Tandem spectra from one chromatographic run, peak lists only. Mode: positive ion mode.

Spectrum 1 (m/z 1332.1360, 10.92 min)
| m/z | rel. int. |
|---|---|
| 333.2901 | 12 |
| 351.3005 | 59 |
| 352.2847 | 19 |
| 369.3113 | 37 |
| 377.3168 | 14 |
| 395.3280 | 11 |
| 625.5513 | 29 |
| 651.5671 | 91 |
| 681.5770 | 100 |
| 707.5931 | 41 |

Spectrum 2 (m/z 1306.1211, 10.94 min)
| m/z | rel. int. |
|---|---|
| 116.0703 | 7 |
| 237.2214 | 3 |
| 333.2903 | 11 |
| 351.3006 | 50 |
| 352.2847 | 16 |
| 369.3113 | 32 |
| 387.3225 | 4 |
| 607.5408 | 6 |
| 625.5508 | 78 |
| 681.5764 | 100 |

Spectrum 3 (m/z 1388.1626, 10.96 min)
| m/z | rel. int. |
|---|---|
| 351.3004 | 36 |
| 352.2942 | 13 |
| 369.3114 | 21 |
| 377.3171 | 30 |
| 378.3093 | 15 |
| 395.3276 | 20 |
| 681.5768 | 92 |
| 682.5800 | 88 |
| 707.5926 | 99 |
| 708.5954 | 100 |

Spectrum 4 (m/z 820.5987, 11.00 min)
| m/z | rel. int. |
|---|---|
| 89.0602 | 100 |
| 131.0712 | 7 |
| 133.0868 | 80 |
| 175.0982 | 6 |
| 177.1136 | 23 |
| 221.1404 | 6 |
| 283.1784 | 3 |
| 309.1943 | 5 |
| 591.3654 | 3 |
| 635.3914 | 24 |

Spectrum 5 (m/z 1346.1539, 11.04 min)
| m/z | rel. int. |
|---|---|
| 333.2900 | 18 |
| 351.3005 | 72 |
| 352.2953 | 27 |
| 353.2878 | 8 |
| 369.3112 | 46 |
| 370.3143 | 16 |
| 665.5823 | 85 |
| 666.5853 | 84 |
| 681.5768 | 100 |
| 682.5801 | 99 |

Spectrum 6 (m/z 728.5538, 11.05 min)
| m/z | rel. int. |
|---|---|
| 87.0452 | 9 |
| 89.0609 | 29 |
| 97.0661 | 19 |
| 99.0818 | 53 |
| 101.0975 | 10 |
| 115.0770 | 62 |
| 117.0926 | 9 |
| 131.1085 | 7 |
| 133.0880 | 22 |
| 157.1248 | 100 |

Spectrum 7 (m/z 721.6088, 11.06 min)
| m/z | rel. int. |
|---|---|
| 95.0868 | 2 |
| 115.0883 | 100 |
| 116.0723 | 14 |
| 133.0996 | 3 |
| 141.0680 | 2 |
| 159.0790 | 3 |
| 373.3289 | 7 |
| 391.3399 | 24 |
| 392.3243 | 13 |
| 409.3511 | 17 |

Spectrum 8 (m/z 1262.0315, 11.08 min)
| m/z | rel. int. |
|---|---|
| 115.0861 | 41 |
| 116.0702 | 4 |
| 333.2897 | 6 |
| 351.3003 | 28 |
| 352.2841 | 8 |
| 369.3111 | 19 |
| 387.3227 | 3 |
| 411.3587 | 3 |
| 647.5715 | 6 |
| 665.5820 | 100 |

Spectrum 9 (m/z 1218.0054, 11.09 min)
| m/z | rel. int. |
|---|---|
| 115.0862 | 42 |
| 116.0702 | 4 |
| 333.2901 | 7 |
| 351.3004 | 28 |
| 352.2844 | 8 |
| 369.3111 | 18 |
| 387.3224 | 3 |
| 411.3584 | 3 |
| 647.5715 | 6 |
| 665.5822 | 100 |

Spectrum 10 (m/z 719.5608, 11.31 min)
| m/z | rel. int. |
|---|---|
| 87.0453 | 10 |
| 89.0609 | 100 |
| 90.0643 | 22 |
| 91.0654 | 10 |
| 133.0880 | 53 |
| 134.0914 | 22 |
| 135.0927 | 11 |
| 177.1151 | 9 |
| 505.3221 | 12 |
| 506.3242 | 14 |

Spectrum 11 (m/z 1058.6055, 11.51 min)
| m/z | rel. int. |
|---|---|
| 181.0498 | 8 |
| 209.1178 | 32 |
| 237.1131 | 100 |
| 237.1353 | 7 |
| 293.1761 | 68 |
| 439.2335 | 6 |
| 462.8542 | 6 |
| 560.5269 | 6 |
| 703.7250 | 6 |
| 731.4030 | 20 |

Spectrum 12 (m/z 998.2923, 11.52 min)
| m/z | rel. int. |
|---|---|
| 149.0450 | 23 |
| 281.0525 | 22 |
| 285.0110 | 50 |
| 299.0628 | 50 |
| 355.0706 | 100 |
| 356.0711 | 45 |
| 357.0687 | 45 |
| 359.0294 | 51 |
| 361.0267 | 23 |
| 371.1026 | 24 |

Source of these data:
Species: Burkholderia
MS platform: Orbitrap ID-X
Medium: M20
Extract: methanol pellet extraction
Method: Orbitrap ID-X LC-MS/MS
Project: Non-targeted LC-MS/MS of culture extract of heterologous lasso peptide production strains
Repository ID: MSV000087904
